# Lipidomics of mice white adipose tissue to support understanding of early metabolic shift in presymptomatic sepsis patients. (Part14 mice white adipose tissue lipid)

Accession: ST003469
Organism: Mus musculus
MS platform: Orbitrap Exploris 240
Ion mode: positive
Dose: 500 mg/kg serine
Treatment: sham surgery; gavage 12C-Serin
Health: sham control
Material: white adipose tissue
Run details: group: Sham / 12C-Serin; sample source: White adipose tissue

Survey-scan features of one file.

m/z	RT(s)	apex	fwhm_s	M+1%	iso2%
658.203	209	1.7e7	4	59	44
635.129	209	1.3e7	4	53	42
538.144	216	4.9e8	4	51	35
521.118	216	3.9e8	4	49	32
566.176	216	2.5e7	4	44	37
299.062	216	1.8e7	5	-	-
223.064	216	9.9e6	4	-	-
580.192	216	9.5e6	4	52	33
202.078	216	9.1e6	3	8	-
723.588	218	1.2e7	4	50	12
478.178	218	9.5e6	4	46	27
355.070	218	8.6e6	4	28	19
532.391	223	1.5e7	3	35	6
540.426	224	9.7e6	3	45	-
730.245	224	1.0e8	7	71	56
758.276	224	3.1e7	8	73	55
687.186	225	2.9e7	6	39	22
297.082	225	2.3e7	5	24	16
744.263	225	1.9e7	8	69	45
703.150	225	1.9e7	6	-	-
702.214	226	5.1e9	5	66	52
445.120	226	9.9e7	5	44	23
667.177	226	9.0e7	5	67	50
371.101	226	8.7e7	5	35	20
685.187	226	5.6e7	5	-	-
223.064	226	4.8e7	5	-	-
355.070	226	4.3e7	5	30	18
686.187	226	4.1e7	5	-	-
315.093	226	3.2e7	5	27	19
429.089	226	2.9e7	5	-	-
299.062	226	1.9e7	5	-	-
463.131	226	1.6e7	5	35	22
359.028	226	1.6e7	5	35	-
704.147	226	1.5e7	6	-	-
430.089	226	1.4e7	4	-	-
203.086	226	1.3e7	5	-	-
225.043	226	1.2e7	5	-	-
285.010	226	9.4e6	4	-	-
651.146	226	9.4e6	3	35	51
431.086	226	9.4e6	3	-	-
519.139	226	9.0e6	5	-	-
202.078	227	6.6e7	5	12	-
707.169	227	2.2e7	5	69	53
723.142	227	2.0e7	8	64	56
593.158	228	3.9e7	5	59	44
628.195	229	2.8e7	7	-	-
630.194	229	1.1e7	7	48	16
521.118	229	8.6e6	4	50	-
338.342	237	1.5e7	4	25	3
340.394	238	8.9e6	4	26	3
688.162	238	7.3e7	5	60	49
822.147	243	1.3e7	5	71	63
669.154	244	1.5e7	4	65	47
732.223	244	1.2e7	5	67	47
852.230	247	9.6e6	4	82	70
667.177	248	6.8e7	4	67	51
595.137	248	1.8e7	4	60	40
730.245	248	1.4e7	5	67	44
706.211	248	1.0e7	5	35	11
202.078	250	1.1e7	5	13	-
596.223	251	1.1e9	5	55	39
519.139	251	1.7e8	5	50	32
624.254	251	2.9e7	4	61	41
371.101	251	1.3e7	5	31	19
503.107	251	1.1e7	5	46	27
822.147	253	8.5e6	4	74	65
642.210	253	1.6e7	4	51	39
730.245	257	1.1e7	5	66	51
685.187	257	9.3e6	5	-	-
762.180	263	2.2e8	7	71	58
790.212	263	1.3e7	7	69	59
822.147	263	1.3e7	5	72	61
667.177	267	1.6e7	5	66	47
780.191	267	1.5e7	5	69	58
552.197	269	1.8e8	5	53	36
371.101	269	3.6e7	5	32	18
445.120	269	1.4e7	6	40	25
801.552	272	1.4e7	5	54	15
595.137	275	4.5e7	5	55	38
640.195	275	1.6e7	5	54	40
612.163	276	8.7e8	5	58	44
554.442	277	8.4e6	4	28	10
552.197	284	6.7e7	4	46	31
445.120	285	2.6e7	7	39	26
203.086	286	1.1e7	6	-	-
745.193	286	1.0e7	6	-	-
371.101	287	3.5e7	6	28	21
359.029	287	1.3e7	6	30	-
223.064	287	8.6e6	6	-	-
776.233	287	5.0e9	6	72	60
741.195	287	8.4e7	6	64	53
202.078	287	5.0e7	6	14	-
832.295	287	3.9e7	10	-	-
833.295	287	3.3e7	10	-	-
355.070	287	2.7e7	6	29	30
781.186	287	2.3e7	5	67	58
797.161	287	2.2e7	8	63	66
299.062	287	2.2e7	6	24	15
835.293	287	1.3e7	9	-	-
429.089	287	1.2e7	6	37	19
225.043	287	8.9e6	6	-	-
804.264	288	6.5e7	10	69	64
818.282	288	1.8e7	10	-	-
819.284	288	1.7e7	9	-	-
503.108	288	1.1e7	5	-	-
389.112	288	1.0e7	5	41	-
834.294	290	2.6e7	10	-	-
820.281	290	1.2e7	10	-	-
670.467	290	1.1e7	5	48	-
726.530	291	1.2e7	4	50	-
552.197	294	3.4e7	5	51	34
790.211	296	1.1e7	6	65	58
745.154	297	1.3e7	5	76	57
762.180	298	3.0e8	6	71	58
702.214	298	1.5e7	49	64	48
836.199	299	1.9e7	6	76	67
519.139	302	1.4e7	5	47	31
686.182	317	3.0e7	5	64	50
669.155	317	1.1e7	5	65	50
762.180	320	2.8e8	5	70	58
790.211	320	2.7e7	6	71	56
804.226	320	1.1e7	6	75	55
783.110	320	9.6e6	6	71	66
767.135	320	8.7e6	6	69	58
593.158	327	4.2e7	6	54	40
202.078	327	1.2e7	5	10	-
670.242	328	1.2e9	6	62	46
912.197	328	2.3e7	6	83	72
698.274	328	2.2e7	6	63	45
355.070	328	1.2e7	5	31	18
716.229	330	1.3e7	5	66	54
762.180	335	6.5e7	5	71	58
790.211	336	1.4e7	5	71	61
912.197	343	3.3e7	7	85	75
612.200	343	1.2e7	7	56	39
686.182	347	5.4e8	6	65	51
742.244	347	4.2e7	6	72	55
836.199	348	3.1e7	6	73	64
940.228	352	1.9e7	5	86	82
912.197	352	6.0e7	6	84	75
968.260	352	2.0e7	7	89	81
626.215	355	3.4e8	6	61	44
371.101	356	1.7e7	7	34	19
654.247	356	9.8e6	6	61	42
762.180	361	6.5e7	6	72	57
790.212	361	1.1e7	5	73	57
593.158	362	2.9e7	6	56	40
670.242	362	8.4e6	8	-	-
702.214	367	3.3e7	5	71	48
685.187	367	1.8e7	5	-	-
686.186	367	1.4e7	5	-	-
595.136	367	1.2e7	4	55	40
687.185	367	1.1e7	5	62	25
879.284	369	5.9e7	10	-	-
906.314	369	5.7e7	10	88	72
851.166	371	1.8e7	8	76	37
850.251	371	4.1e9	8	82	70
878.282	371	7.7e7	10	-	-
880.282	371	4.8e7	10	-	-
816.214	371	3.2e7	6	-	-
851.144	371	2.3e7	8	83	50
892.299	371	2.1e7	10	77	61
299.062	371	1.6e7	8	-	-
371.101	371	1.5e7	6	41	-
202.078	372	5.1e7	6	8	-
817.213	372	2.9e7	7	35	25
355.070	372	2.8e7	6	28	18
871.180	372	2.1e7	9	84	70
359.029	372	1.2e7	7	-	-
203.086	372	1.1e7	6	-	-
445.120	372	9.7e6	7	-	-
268.978	372	9.3e6	8	-	-
429.089	372	8.7e6	6	32	-
815.214	373	3.5e7	8	-	-
857.199	373	1.2e7	6	62	-
851.390	373	8.7e6	7	-	-
850.336	373	2.5e7	8	67	66
881.282	374	2.6e7	10	49	-
564.251	376	1.1e7	5	51	29
626.216	378	5.8e7	6	60	43
702.214	381	2.5e8	6	66	49
685.187	381	6.4e7	6	68	50
595.137	381	5.4e7	6	55	39
730.245	381	1.5e7	8	64	48
744.260	381	9.0e6	8	68	46
836.199	382	4.1e7	7	79	65
912.197	383	1.3e7	7	89	80
819.173	383	9.0e6	7	75	64
782.569	384	1.2e7	8	51	14
754.562	384	1.0e7	6	52	15
698.499	385	9.5e6	6	47	13
626.216	390	4.7e7	8	61	39
760.201	391	1.0e7	6	72	58
723.143	393	1.3e7	10	-	-
651.145	395	1.2e7	7	-	-
202.078	395	1.0e7	8	10	-
702.213	395	7.9e8	7	66	52
595.137	395	1.5e8	7	56	39
667.177	395	7.7e7	6	60	45
685.187	395	4.0e7	7	68	52
730.245	395	3.2e7	10	67	51
563.074	395	1.3e7	7	59	37
579.106	395	1.1e7	6	53	33
745.261	395	1.0e7	12	75	-
728.230	395	9.5e6	7	62	-
652.146	395	9.2e6	6	-	-
744.260	397	1.6e7	12	-	-
707.169	398	1.6e7	10	66	-
912.197	399	1.4e7	24	87	76
836.199	408	1.0e7	7	76	65
202.078	432	1.1e7	8	-	-
744.261	433	1.1e9	7	70	54
772.292	433	2.9e7	8	71	61
667.177	433	1.7e7	7	68	49
800.322	434	9.9e6	8	-	-
536.165	436	2.5e7	7	52	34
760.201	436	1.7e7	7	73	56
782.569	445	1.5e7	9	48	14
760.201	454	2.3e8	7	72	60
816.263	454	2.1e7	8	72	60
857.185	454	1.2e7	8	-	-
858.185	454	1.1e7	8	81	43
873.160	454	9.2e6	8	73	77
852.230	455	1.3e8	8	81	71
880.262	455	3.4e7	8	78	69
908.293	455	2.4e7	8	86	74
817.193	455	1.7e7	7	80	69
894.277	455	1.6e7	9	81	66
836.199	456	1.6e7	7	75	64
686.219	456	1.1e7	9	60	44
776.232	462	1.6e8	8	73	61
669.155	462	1.9e7	8	60	45
741.195	462	9.7e7	7	71	58
781.187	462	1.0e7	9	80	61
797.162	462	9.2e6	8	72	64
819.280	463	9.6e6	9	76	39
758.569	464	1.2e8	9	47	12
804.264	464	3.8e7	7	76	58
700.234	473	2.7e8	7	68	53
728.266	473	9.8e6	8	71	53
784.585	475	3.6e7	12	50	13
852.230	475	1.3e7	8	76	64
924.175	482	1.0e7	3	-	-
966.316	483	2.0e7	12	-	-
968.320	483	1.5e7	12	70	-
981.333	484	5.7e7	12	-	-
983.332	484	3.1e7	11	55	30
890.234	484	1.6e7	10	-	-
815.214	484	1.0e7	9	-	-
202.078	485	3.5e7	10	13	-
967.319	485	2.0e7	12	-	-
925.149	485	1.9e7	10	92	56
945.199	485	1.8e7	9	92	95
925.173	485	1.6e7	10	92	54
924.270	486	3.0e9	10	86	78
980.333	486	6.8e7	12	-	-
952.301	486	5.8e7	12	91	82
982.332	486	5.3e7	12	-	-
925.392	486	1.8e7	9	90	50
355.070	486	1.8e7	9	31	-
359.029	486	1.4e7	8	31	20
891.232	486	1.4e7	8	87	36
925.367	486	1.3e7	10	84	33
299.062	486	1.2e7	10	-	-
371.101	486	9.6e6	8	35	23
268.978	486	8.9e6	8	-	-
889.232	486	2.0e7	9	-	-
745.174	487	9.5e6	8	56	-
853.249	488	1.5e7	6	-	-
850.251	489	3.7e7	11	81	-
743.174	489	1.6e7	9	65	-
924.175	489	1.1e7	3	-	-
908.293	492	5.3e7	9	83	65
912.291	492	1.1e7	9	36	16
858.185	493	1.1e7	9	-	-
911.292	494	1.9e7	9	-	-
852.230	495	1.1e8	9	83	71
753.613	495	6.9e7	8	44	11
880.262	495	4.4e7	5	82	72
817.193	495	1.7e7	8	78	62
857.185	495	1.4e7	9	-	-
859.184	495	9.6e6	9	53	-
894.278	495	1.5e7	9	86	73
873.160	495	9.2e6	9	82	73
716.523	499	8.8e6	9	42	15
776.232	499	2.3e7	9	69	55
910.218	503	1.3e7	9	87	76
700.234	505	2.3e7	8	63	46
638.270	511	1.9e7	8	59	39
742.538	514	1.0e7	11	45	13
954.153	525	1.7e7	9	88	85
700.234	526	1.7e7	15	67	46
1104.170	541	2.4e7	11	103	101
632.525	541	1.1e7	8	43	11
928.250	547	1.1e7	10	55	29
891.212	548	1.0e7	9	86	80
1044.204	548	1.4e7	14	98	96
834.220	570	8.7e6	8	81	67
1104.170	572	9.8e6	10	106	-
202.078	575	9.4e6	10	14	-
874.342	575	8.8e6	10	80	63
818.279	576	7.9e8	9	76	64
846.311	576	2.0e7	8	70	56
760.585	576	1.5e7	13	53	-
928.249	576	1.3e7	12	63	28
610.184	578	5.6e7	8	54	41
927.250	578	1.5e7	12	-	-
1104.170	589	1.2e7	10	100	107
810.601	592	1.7e7	10	52	14
936.234	593	1.3e7	11	80	80
915.116	593	8.4e6	10	-	-
834.220	594	9.0e7	10	80	71
950.249	594	1.1e7	10	91	80
890.283	594	9.0e6	10	78	65
894.187	594	1.9e8	10	84	76
922.218	595	2.4e7	11	86	72
1012.268	614	2.1e7	8	90	81
984.237	615	6.4e7	10	93	87
786.601	617	1.2e8	10	48	13
1044.204	621	5.8e7	11	99	97
1100.266	622	1.0e7	10	103	101
608.525	623	1.9e7	9	40	10
774.253	627	1.3e8	8	72	58
862.251	628	1.3e7	10	70	68
834.220	630	2.2e8	11	79	-
818.194	630	1.6e7	10	-	-
819.192	631	1.4e7	10	53	28
836.219	632	1.5e8	11	55	-
817.193	632	2.0e7	10	-	-
1027.321	633	5.7e7	12	90	60
202.078	633	3.0e7	14	-	-
355.070	633	1.0e7	12	39	22
1054.351	634	6.7e7	14	102	99
999.426	634	1.4e7	12	99	52
1019.218	634	1.4e7	12	93	95
359.029	634	1.1e7	12	34	-
998.289	635	2.1e9	12	95	89
963.251	635	1.0e7	10	97	100
999.153	636	1.4e7	12	96	56
999.180	636	1.2e7	12	89	51
1040.334	636	1.6e7	14	99	-
1043.337	637	8.6e6	13	-	-
1026.320	638	6.0e7	12	-	-
736.543	639	7.5e7	10	47	13
768.554	639	8.7e6	11	60	-
663.454	639	1.4e7	10	-	-
680.481	641	1.0e7	10	-	-
984.237	647	4.7e7	10	96	88
834.220	660	3.0e7	11	78	66
639.496	661	2.1e7	10	46	10
655.470	661	1.3e7	10	44	15
634.541	662	6.4e7	9	44	10
1044.204	677	2.5e7	27	101	95
834.220	689	1.0e8	11	79	68
712.289	691	1.8e7	10	65	46
1044.204	713	1.7e7	17	99	97
1012.267	732	1.1e7	10	93	85
984.237	733	3.8e7	12	96	86
908.239	736	1.2e7	12	87	78
1044.204	739	1.9e7	12	97	95
684.203	742	4.8e7	10	65	50
668.263	755	9.5e6	11	58	45
920.329	758	1.7e7	11	81	74
892.299	759	5.6e8	11	83	73
948.361	759	1.2e7	11	87	73
908.238	765	4.0e7	11	91	77
1040.299	774	1.6e7	13	95	88
741.195	774	9.1e6	11	70	56
818.279	774	9.0e6	13	78	58
984.237	786	9.6e7	8	93	87
1012.267	786	1.4e7	7	90	91
1045.204	787	2.8e7	7	97	-
1048.201	787	1.0e7	6	-	-
908.239	788	1.1e7	5	-	-
909.240	788	1.1e7	5	86	49
1100.266	788	1.0e7	7	99	96
774.253	790	1.1e8	3	76	62
610.541	790	1.0e8	4	42	9
667.177	790	3.8e7	3	67	48
615.496	790	3.7e7	3	41	10
757.227	790	2.6e7	3	77	60
631.470	790	9.6e6	3	41	12
1100.337	792	3.3e7	6	108	97
1115.350	792	2.4e7	5	89	51
1114.350	792	2.1e7	6	-	-
1072.308	792	3.1e9	5	100	96
1128.370	792	1.1e8	5	102	105
1093.236	792	2.7e7	3	104	101
1039.269	792	1.8e7	4	-	-
359.029	792	1.6e7	5	26	17
1038.271	792	1.5e7	4	-	-
355.070	792	1.5e7	5	36	27
1075.184	792	1.2e7	5	49	-
1037.270	792	1.2e7	5	-	-
299.062	792	1.1e7	5	24	-
203.086	792	1.1e7	5	-	-
371.101	792	9.4e6	4	-	-
202.078	793	4.9e7	5	13	-
1040.300	795	4.4e7	4	104	82
968.211	795	1.8e7	5	82	55
